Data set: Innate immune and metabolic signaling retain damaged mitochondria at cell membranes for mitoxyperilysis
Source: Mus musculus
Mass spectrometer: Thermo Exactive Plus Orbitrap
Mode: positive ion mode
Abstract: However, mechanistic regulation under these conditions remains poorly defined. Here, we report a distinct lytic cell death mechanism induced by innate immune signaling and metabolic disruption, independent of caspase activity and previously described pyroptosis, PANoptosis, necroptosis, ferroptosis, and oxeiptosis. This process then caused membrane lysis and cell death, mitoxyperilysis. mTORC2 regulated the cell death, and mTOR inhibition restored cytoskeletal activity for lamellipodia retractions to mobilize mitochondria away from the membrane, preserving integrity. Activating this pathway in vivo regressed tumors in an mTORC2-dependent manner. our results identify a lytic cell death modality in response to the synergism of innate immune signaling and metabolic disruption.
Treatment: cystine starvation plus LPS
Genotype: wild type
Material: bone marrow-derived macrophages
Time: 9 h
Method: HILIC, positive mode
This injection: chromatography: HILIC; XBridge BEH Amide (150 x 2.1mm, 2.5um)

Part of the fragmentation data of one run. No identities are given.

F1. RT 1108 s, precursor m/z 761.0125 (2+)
186.9951,100%
104.9921,58%
268.9976,39%
268.9143,12%
350.9169,7%

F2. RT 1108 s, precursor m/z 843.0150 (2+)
186.9951,100%
268.9976,62%
104.9921,45%
268.9144,9%
350.9170,8%

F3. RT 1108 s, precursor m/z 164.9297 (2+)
164.9299,100%
62.9819,45%

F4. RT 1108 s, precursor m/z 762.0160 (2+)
186.9952,100%
104.9922,70%
268.9977,34%
187.9985,26%
270.0012,16%
268.9144,10%
105.9955,8%
350.9170,6%

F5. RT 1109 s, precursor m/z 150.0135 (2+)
120.0031,100%
62.9819,71%
150.0137,68%

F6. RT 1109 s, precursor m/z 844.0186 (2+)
186.9951,100%
268.9977,56%
104.9921,52%
187.9984,23%
270.0011,22%
268.9143,8%
350.9169,7%
105.9955,5%

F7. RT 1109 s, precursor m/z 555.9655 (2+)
350.9171,100%
104.9922,85%
268.9143,67%
186.9952,36%
432.9202,14%
186.9114,8%
514.9235,5%
450.8475,4%

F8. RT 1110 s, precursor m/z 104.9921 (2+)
100.6857,100%
63.7217,87%
81.5180,81%
85.7508,78%
59.9243,77%
88.5940,75%
50.8208,70%
68.9747,69%
70.9428,66%
77.3317,65%

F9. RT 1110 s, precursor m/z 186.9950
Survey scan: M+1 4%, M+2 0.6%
104.9922,100%

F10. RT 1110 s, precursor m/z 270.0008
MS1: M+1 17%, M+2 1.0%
104.9922,100%
105.9956,48%

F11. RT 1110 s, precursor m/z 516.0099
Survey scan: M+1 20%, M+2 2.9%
104.9922,100%
186.9952,52%
187.9985,26%
105.9955,19%

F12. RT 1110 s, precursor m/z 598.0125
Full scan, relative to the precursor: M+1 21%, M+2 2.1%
104.9922,100%
186.9951,77%
187.9985,29%
105.9955,16%
268.9977,8%
268.9142,7%
270.0012,5%

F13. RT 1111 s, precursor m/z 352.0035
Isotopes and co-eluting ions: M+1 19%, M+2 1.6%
104.9922,100%
105.9956,32%
186.9952,8%
187.9986,8%
186.9118,6%

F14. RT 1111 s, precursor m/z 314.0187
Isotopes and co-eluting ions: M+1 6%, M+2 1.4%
150.0137,100%
120.0031,22%
62.9819,4%

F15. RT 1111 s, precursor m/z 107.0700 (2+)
89.0596,100%
63.0441,5%
61.0479,5%
107.0702,4%

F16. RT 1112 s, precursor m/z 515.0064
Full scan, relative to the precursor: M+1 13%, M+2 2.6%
104.9922,100%
186.9952,67%

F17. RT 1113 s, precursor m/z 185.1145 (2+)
185.1147,100%
113.8516,1%
168.7453,1%
83.7154,1%
89.8715,1%
169.7263,1%
92.5629,1%
94.4939,1%
79.8616,1%
93.1293,1%

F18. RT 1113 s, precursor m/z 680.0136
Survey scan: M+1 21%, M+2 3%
186.9952,100%
104.9922,71%
187.9985,32%
268.9977,24%
270.0011,15%
105.9955,9%
268.9143,8%

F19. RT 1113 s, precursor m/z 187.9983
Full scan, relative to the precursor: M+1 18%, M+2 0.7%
104.9922,100%
105.9956,97%

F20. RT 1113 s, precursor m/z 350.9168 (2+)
104.9922,100%
186.9952,11%
186.9118,10%

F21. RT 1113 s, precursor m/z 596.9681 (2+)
104.9922,100%
186.9951,91%
268.9977,12%
268.9143,8%

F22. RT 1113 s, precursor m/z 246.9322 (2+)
164.9299,100%
82.9448,12%
186.9118,8%
104.9922,5%

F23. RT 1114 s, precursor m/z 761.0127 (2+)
186.9951,100%
104.9922,59%
268.9977,38%
268.9144,9%
350.9171,5%

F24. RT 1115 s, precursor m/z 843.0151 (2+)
186.9951,100%
268.9977,62%
104.9921,44%
350.9170,7%
268.9144,7%

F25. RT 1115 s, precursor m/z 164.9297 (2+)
164.9299,100%
62.9818,44%

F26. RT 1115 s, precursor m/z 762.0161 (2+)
186.9952,100%
104.9922,68%
268.9977,34%
187.9985,27%
270.0012,16%
105.9955,8%
268.9144,8%
350.9171,5%

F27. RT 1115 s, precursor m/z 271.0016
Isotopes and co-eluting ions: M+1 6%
104.9922,100%
106.9964,48%
105.9956,12%

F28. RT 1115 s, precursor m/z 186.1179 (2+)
186.1181,100%
163.6365,1%
126.4389,1%
99.4510,1%
170.6542,1%
69.6454,1%
117.1800,1%
126.0285,1%
62.9817,1%
58.6047,1%

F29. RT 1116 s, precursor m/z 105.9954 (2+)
60.0446,100%
88.0393,15%
72.0444,12%
64.9273,4%

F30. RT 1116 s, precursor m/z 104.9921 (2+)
73.9129,100%
62.4966,98%
90.8270,92%
50.0379,80%
51.7290,78%
59.3093,77%
50.2094,72%
50.9768,67%

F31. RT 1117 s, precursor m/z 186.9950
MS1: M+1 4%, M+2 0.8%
104.9923,100%

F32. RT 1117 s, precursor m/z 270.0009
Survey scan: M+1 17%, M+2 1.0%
104.9923,100%
105.9956,48%

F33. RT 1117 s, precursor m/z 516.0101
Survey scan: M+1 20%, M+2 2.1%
104.9922,100%
186.9953,52%
187.9986,26%
105.9956,20%

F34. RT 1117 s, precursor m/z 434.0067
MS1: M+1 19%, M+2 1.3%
104.9922,100%
105.9956,23%
186.9953,15%
187.9986,10%

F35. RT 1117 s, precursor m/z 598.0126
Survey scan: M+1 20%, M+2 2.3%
104.9922,100%
186.9952,76%
187.9986,30%
105.9955,15%
268.9979,8%
270.0012,6%
268.9144,6%

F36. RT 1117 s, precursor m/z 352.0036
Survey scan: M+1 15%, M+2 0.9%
104.9922,100%
105.9956,32%
186.9953,8%
187.9986,7%
186.9118,5%

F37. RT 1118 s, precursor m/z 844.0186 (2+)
186.9951,100%
268.9977,57%
104.9922,53%
187.9985,23%
270.0011,21%
105.9955,5%
268.9144,5%
350.9170,5%

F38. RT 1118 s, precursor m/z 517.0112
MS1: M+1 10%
104.9922,100%
186.9953,50%
188.9995,21%
106.9964,16%
187.9986,11%
105.9956,10%

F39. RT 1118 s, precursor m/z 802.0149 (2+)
268.9977,100%
186.9952,76%
350.9171,12%
514.9238,10%
596.9262,7%
432.9203,6%
433.0035,6%

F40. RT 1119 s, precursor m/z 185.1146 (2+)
185.1147,100%
162.9406,2%
171.6295,1%
111.3972,1%
135.6561,1%
182.2570,1%
100.2378,1%
123.2862,1%
103.9497,1%
90.9145,1%

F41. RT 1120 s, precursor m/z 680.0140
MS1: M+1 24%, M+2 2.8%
186.9951,100%
104.9922,70%
187.9985,32%
268.9977,25%
270.0011,14%
105.9955,9%
268.9143,6%

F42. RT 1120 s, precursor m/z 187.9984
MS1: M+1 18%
105.9956,100%
104.9922,100%

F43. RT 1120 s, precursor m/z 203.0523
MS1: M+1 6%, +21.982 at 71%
203.0525,100%
162.9413,2%
99.8509,1%
197.7772,1%
151.1655,1%
91.0129,1%
117.9763,1%

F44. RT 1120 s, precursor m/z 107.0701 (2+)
89.0596,100%

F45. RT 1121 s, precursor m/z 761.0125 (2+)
186.9951,100%
104.9922,60%
268.9977,40%
268.9144,7%
350.9170,5%

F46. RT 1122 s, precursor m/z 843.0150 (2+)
186.9951,100%
268.9977,62%
104.9921,45%
268.9144,5%
350.9170,5%

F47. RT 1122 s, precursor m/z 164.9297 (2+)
164.9299,100%
62.9819,48%

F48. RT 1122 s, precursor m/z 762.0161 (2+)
186.9952,100%
104.9922,69%
268.9977,34%
187.9985,27%
270.0012,15%
105.9955,8%
268.9144,6%

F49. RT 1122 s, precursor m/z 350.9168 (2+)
104.9922,100%
186.9952,11%
186.9118,6%

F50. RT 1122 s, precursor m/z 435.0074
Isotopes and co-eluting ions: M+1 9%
104.9922,100%
106.9964,21%
186.9952,15%
105.9955,10%
188.9994,8%

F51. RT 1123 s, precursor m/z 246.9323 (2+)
164.9298,100%
82.9448,18%
104.9922,8%
186.9118,8%

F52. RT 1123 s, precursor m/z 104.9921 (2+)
92.3951,100%
66.4081,98%
104.9918,95%
73.7304,89%
75.3699,88%
51.5565,82%
77.8077,79%
76.2303,77%
79.5074,73%

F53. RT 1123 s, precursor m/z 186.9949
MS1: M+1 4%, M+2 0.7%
104.9922,100%

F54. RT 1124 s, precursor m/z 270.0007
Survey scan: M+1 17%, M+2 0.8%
104.9922,100%
105.9955,49%

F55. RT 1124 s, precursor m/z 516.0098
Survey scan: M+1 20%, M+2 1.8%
104.9922,100%
186.9952,51%
187.9986,26%
105.9955,19%

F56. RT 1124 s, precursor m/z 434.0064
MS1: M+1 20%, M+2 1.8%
104.9922,100%
105.9955,24%
186.9952,16%
187.9986,10%

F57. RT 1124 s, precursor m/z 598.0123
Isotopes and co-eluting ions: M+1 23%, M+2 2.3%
104.9922,100%
186.9952,76%
187.9985,29%
105.9955,15%
268.9978,7%
270.0012,5%
268.9144,5%

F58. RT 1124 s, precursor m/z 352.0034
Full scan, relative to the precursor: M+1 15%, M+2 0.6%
104.9922,100%
105.9956,33%
186.9952,8%
187.9986,7%

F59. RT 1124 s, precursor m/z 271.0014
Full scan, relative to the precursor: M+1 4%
104.9922,100%
106.9964,46%
105.9956,11%

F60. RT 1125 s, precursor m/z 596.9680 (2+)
104.9922,100%
186.9952,93%
268.9978,11%
268.9144,5%

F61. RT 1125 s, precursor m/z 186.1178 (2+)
186.1181,100%
104.9921,2%
84.0900,2%
173.3468,1%
52.6079,1%
80.6625,1%
51.1501,1%
80.0603,1%
86.4080,1%
50.8775,1%

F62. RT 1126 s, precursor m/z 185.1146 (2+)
185.1147,100%
192.5935,1%
155.8536,1%
196.4343,1%
166.6532,1%
96.1443,1%
54.7091,1%
146.6869,1%
55.0565,1%
69.9354,1%

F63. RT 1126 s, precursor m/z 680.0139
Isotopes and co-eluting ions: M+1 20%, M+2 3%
186.9952,100%
104.9922,72%
187.9985,32%
268.9977,25%
270.0012,15%
105.9955,10%
268.9144,5%

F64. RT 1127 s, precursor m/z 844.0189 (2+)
186.9951,100%
268.9977,58%
104.9922,51%
187.9985,23%
270.0011,22%
105.9955,5%

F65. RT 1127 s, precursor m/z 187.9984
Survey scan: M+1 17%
105.9956,100%
104.9922,95%

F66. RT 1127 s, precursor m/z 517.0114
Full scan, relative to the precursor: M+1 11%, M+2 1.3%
104.9922,100%
186.9952,49%
188.9994,21%
106.9964,15%
187.9986,10%
105.9955,10%

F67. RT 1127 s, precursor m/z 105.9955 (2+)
60.0446,100%
72.0444,27%
64.9273,15%
88.0392,9%
105.9954,6%
104.4537,5%
76.3703,5%
81.4953,5%
120.9431,5%
56.1436,5%

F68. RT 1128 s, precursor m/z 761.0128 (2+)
186.9951,100%
104.9922,61%
268.9977,41%
268.9144,5%

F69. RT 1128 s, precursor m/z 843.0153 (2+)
186.9951,100%
268.9977,61%
104.9921,45%
268.9145,4%
350.9170,4%

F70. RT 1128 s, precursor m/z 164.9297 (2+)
164.9299,100%
62.9819,46%

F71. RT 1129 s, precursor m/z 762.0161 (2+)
186.9952,100%
104.9922,68%
268.9977,35%
187.9985,26%
270.0012,15%
105.9955,8%
268.9144,5%

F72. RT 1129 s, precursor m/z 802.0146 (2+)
268.9978,100%
186.9953,73%
350.9171,9%
514.9240,8%
433.0037,6%
596.9266,5%
432.9205,5%

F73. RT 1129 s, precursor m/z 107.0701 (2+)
89.0596,100%
63.0442,12%

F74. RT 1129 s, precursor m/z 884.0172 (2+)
268.9979,100%
186.9953,60%
433.0039,9%
514.9242,6%
350.9172,5%
596.9268,5%
351.0007,4%

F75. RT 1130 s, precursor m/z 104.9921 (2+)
69.1341,100%
119.8861,91%
63.3127,85%
72.9066,83%
117.0532,80%
83.3542,80%
82.9313,76%
74.9750,76%
67.6143,76%
50.0920,74%

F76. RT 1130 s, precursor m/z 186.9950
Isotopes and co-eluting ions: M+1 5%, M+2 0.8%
104.9922,100%

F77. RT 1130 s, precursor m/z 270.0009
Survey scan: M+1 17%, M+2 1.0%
104.9922,100%
105.9956,47%

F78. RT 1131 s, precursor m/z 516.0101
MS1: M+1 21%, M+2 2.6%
104.9922,100%
186.9952,53%
187.9985,25%
105.9955,19%

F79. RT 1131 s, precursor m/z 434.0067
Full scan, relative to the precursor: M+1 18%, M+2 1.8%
104.9922,100%
105.9956,24%
186.9952,16%
187.9986,11%

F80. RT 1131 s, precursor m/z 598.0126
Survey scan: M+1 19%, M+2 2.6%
104.9922,100%
186.9952,76%
187.9986,30%
105.9955,16%
268.9978,8%
270.0013,6%

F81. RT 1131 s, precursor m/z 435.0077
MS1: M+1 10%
104.9922,100%
106.9964,20%
186.9952,14%
105.9955,10%
188.9994,9%

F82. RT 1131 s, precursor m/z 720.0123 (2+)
186.9952,100%
268.9977,90%
104.9922,71%
350.9171,22%
514.9238,12%
432.9202,10%
596.9260,6%
268.9143,5%

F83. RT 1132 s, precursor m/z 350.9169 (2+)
104.9922,100%
186.9952,12%
186.9118,5%

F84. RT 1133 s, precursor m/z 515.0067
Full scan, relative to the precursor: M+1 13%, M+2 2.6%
104.9922,100%
186.9952,67%
268.9977,4%

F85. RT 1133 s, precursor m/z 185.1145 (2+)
185.1147,100%
141.8184,2%
95.3400,1%
192.7326,1%
162.2642,1%
85.4114,1%
126.0131,1%
90.3389,1%
63.7633,1%
58.6004,1%

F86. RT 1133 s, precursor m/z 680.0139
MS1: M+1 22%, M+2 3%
186.9951,100%
104.9922,69%
187.9985,32%
268.9977,25%
270.0011,14%
105.9955,9%
268.9143,4%

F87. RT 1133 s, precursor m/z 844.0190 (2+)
186.9950,100%
268.9975,57%
104.9921,50%
187.9984,24%
270.0009,21%
105.9954,5%

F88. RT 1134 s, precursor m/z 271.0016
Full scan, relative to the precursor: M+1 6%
104.9922,100%
106.9964,47%
105.9955,11%

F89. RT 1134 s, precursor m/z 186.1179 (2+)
186.1181,100%
104.9922,2%
132.4056,1%
134.7765,1%
109.0956,1%
66.3504,1%
54.7132,1%
53.4821,1%
54.7709,1%
57.5022,1%

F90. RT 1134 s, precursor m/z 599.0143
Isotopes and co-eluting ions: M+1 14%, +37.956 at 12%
104.9922,100%
186.9952,73%
188.9994,23%
187.9985,13%
106.9964,13%
105.9955,9%
268.9977,7%
271.0023,5%

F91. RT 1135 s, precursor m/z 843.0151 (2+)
186.9951,100%
268.9977,63%
104.9921,44%

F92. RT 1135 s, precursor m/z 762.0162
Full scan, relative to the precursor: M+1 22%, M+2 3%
186.9951,100%
104.9921,68%
268.9977,35%
187.9985,26%
270.0011,16%
105.9955,7%
268.9143,4%

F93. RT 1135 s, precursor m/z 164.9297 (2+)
164.9299,100%
62.9819,43%

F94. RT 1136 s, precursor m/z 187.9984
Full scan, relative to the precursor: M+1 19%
104.9923,100%
105.9956,89%

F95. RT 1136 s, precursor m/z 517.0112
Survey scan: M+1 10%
104.9922,100%
186.9952,50%
188.9995,20%
106.9964,16%
105.9956,10%
187.9986,9%

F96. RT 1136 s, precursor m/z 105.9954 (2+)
60.0446,100%
72.0444,42%
64.9273,24%
93.8096,13%
102.9179,10%
97.4526,10%
93.7585,9%
75.2324,9%
107.6590,9%
52.1200,9%

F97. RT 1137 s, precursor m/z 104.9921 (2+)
118.0972,100%
90.4282,91%
69.0986,83%
80.1617,81%
94.9394,75%
83.2814,75%
66.1779,74%
59.4574,73%
93.5133,72%
81.4023,70%

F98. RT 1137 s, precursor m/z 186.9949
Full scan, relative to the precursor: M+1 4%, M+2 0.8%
104.9922,100%

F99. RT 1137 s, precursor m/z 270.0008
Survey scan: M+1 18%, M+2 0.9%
104.9922,100%
105.9956,49%

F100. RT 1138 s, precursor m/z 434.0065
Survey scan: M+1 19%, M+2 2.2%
104.9922,100%
105.9955,24%
186.9952,16%
187.9986,9%
